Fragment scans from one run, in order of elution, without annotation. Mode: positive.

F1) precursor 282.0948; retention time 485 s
++++, >60% at m/z 211.087; 185.071.
+++, 25-60% at m/z 239.081; 247.087; 235.087.
++, 5-25% at m/z 265.097; 213.066; 219.092; 167.060; 222.079; 169.076; 207.092; 193.076; 149.041; 236.094; 223.087; 206.084; 148.037.
+, <5% at m/z 237.102; 124.112; 253.097; 208.099.

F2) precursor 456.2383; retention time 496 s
++++, >60% at m/z 122.060; 159.117; 111.081; 107.086; 438.228.
+++, 25-60% at m/z 456.235; 340.154; 187.112; 172.088; 121.065; 256.097; 322.145; 105.070; 93.070; 131.086; 406.201; 85.065; 214.122; 91.055; 228.102; 146.060; 294.149.

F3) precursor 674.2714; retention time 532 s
++++, >60% at m/z 613.255.
+++, 25-60% at m/z 674.270.
++, 5-25% at m/z 107.088; 159.117; 187.112; 595.243; 172.088; 109.103; 119.088; 131.088; 581.304; 630.282; 105.072; 93.072; 175.112; 91.056; 149.098.
+, <5% at m/z 95.088; 159.081; 133.103; 79.056; 95.051.

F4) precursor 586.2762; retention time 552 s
++++, >60% at m/z 289.116; 525.257.
+++, 25-60% at m/z 586.274; 481.268.
++, 5-25% at m/z 173.096; 493.230; 205.097; 290.126; 208.061; 175.112.
+, <5% at m/z 510.261; 159.117; 449.243; 119.086; 235.108; 105.070; 85.065; 159.081; 107.086; 93.071; 187.111; 386.204.

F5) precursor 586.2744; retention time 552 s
++++, >60% at m/z 289.116; 525.257.
+++, 25-60% at m/z 586.274; 481.268.
++, 5-25% at m/z 493.231; 205.097; 173.096; 290.125.
+, <5% at m/z 510.258; 159.117; 119.086; 449.244; 107.086; 175.112; 208.061; 235.108; 386.206; 105.070; 151.050; 259.107; 159.081; 93.070.

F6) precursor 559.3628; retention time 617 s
++++, >60% at m/z 149.096.
+++, 25-60% at m/z 559.368; 107.086; 123.081; 121.101.
++, 5-25% at m/z 109.102; 119.086; 161.132; 93.070; 159.117; 125.096; 147.117; 111.081; 109.065; 133.101; 95.086; 105.070; 81.071; 541.354; 145.101; 135.117; 169.086.

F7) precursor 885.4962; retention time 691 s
++++, >60% at m/z 411.178; 412.181.
+++, 25-60% at m/z 582.312.
++, 5-25% at m/z 568.296; 581.308; 567.293; 716.371.
+, <5% at m/z 217.084; 193.120; 327.178; 309.167; 323.182; 730.386; 885.503; 715.366; 328.181; 179.104; 538.284; 383.183; 310.170; 341.192; 868.488.

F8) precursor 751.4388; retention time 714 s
++++, >60% at m/z 583.315; 412.181; 413.184.
+++, 25-60% at m/z 582.312; 411.178.
++, 5-25% at m/z 581.308; 193.120; 194.124; 217.083.
+, <5% at m/z 107.086; 109.102; 539.290; 159.117; 218.087; 475.304; 95.086; 121.102; 149.097; 125.096; 123.081; 119.086; 105.070.

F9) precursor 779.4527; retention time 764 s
++++, >60% at m/z 779.458.
+++, 25-60% at m/z 549.303.
++, 5-25% at m/z 505.313; 237.110; 303.156; 761.448.
+, <5% at m/z 473.287; 517.275; 277.141; 455.277; 605.365; 477.313; 677.429; 747.449; 476.307; 95.086; 81.070; 499.265; 107.086; 109.101; 461.322; 445.294.

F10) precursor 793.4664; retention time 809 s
++++, >60% at m/z 793.470.
+++, 25-60% at m/z 563.319.
++, 5-25% at m/z 251.125; 575.354; 761.443.
+, <5% at m/z 303.157; 517.311; 775.457; 535.325; 531.294; 487.306; 309.169; 513.283; 81.071; 463.270; 109.102; 743.436; 107.086; 125.097; 95.086; 461.290; 251.150.

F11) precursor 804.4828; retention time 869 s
++++, >60% at m/z 804.484.
++, 5-25% at m/z 107.086; 123.081; 153.091; 125.096; 198.998; 131.065; 506.892; 324.137; 159.117; 93.070.

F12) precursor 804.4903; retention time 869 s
++++, >60% at m/z 804.488.
++, 5-25% at m/z 125.097; 107.086; 332.034; 81.071; 255.082; 149.098; 89.061.

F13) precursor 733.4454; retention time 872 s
++++, >60% at m/z 691.439; 673.429.
++, 5-25% at m/z 475.302; 493.313.
+, <5% at m/z 223.094; 717.411; 307.189; 655.420; 477.319; 125.096; 503.336; 571.349; 237.109; 685.421; 680.971; 703.435; 113.027.

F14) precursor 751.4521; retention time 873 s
++++, >60% at m/z 707.464; 689.452.
++, 5-25% at m/z 733.447; 91.924; 706.453; 223.996; 373.764; 420.712; 261.171; 176.163; 151.020; 78.015; 84.064; 77.960.

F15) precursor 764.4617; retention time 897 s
++++, >60% at m/z 720.474.
+++, 25-60% at m/z 702.462.
++, 5-25% at m/z 746.456.
+, <5% at m/z 107.086; 125.096; 514.034; 351.939; 324.830; 634.699; 153.092; 527.619; 328.838; 462.694.

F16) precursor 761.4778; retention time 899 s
++++, >60% at m/z 720.474.
+++, 25-60% at m/z 702.462.
++, 5-25% at m/z 746.458.
+, <5% at m/z 688.446; 719.480; 236.885; 656.669; 369.196; 210.118.

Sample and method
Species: Streptomyces sp. 11-1-2
Acquired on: Q Exactive
This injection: genotype: wild type; time: 14 days; medium: yeast extract-malt extract-starch agar; strain: 11-1-2; material: agar culture ethyl acetate extract
Study: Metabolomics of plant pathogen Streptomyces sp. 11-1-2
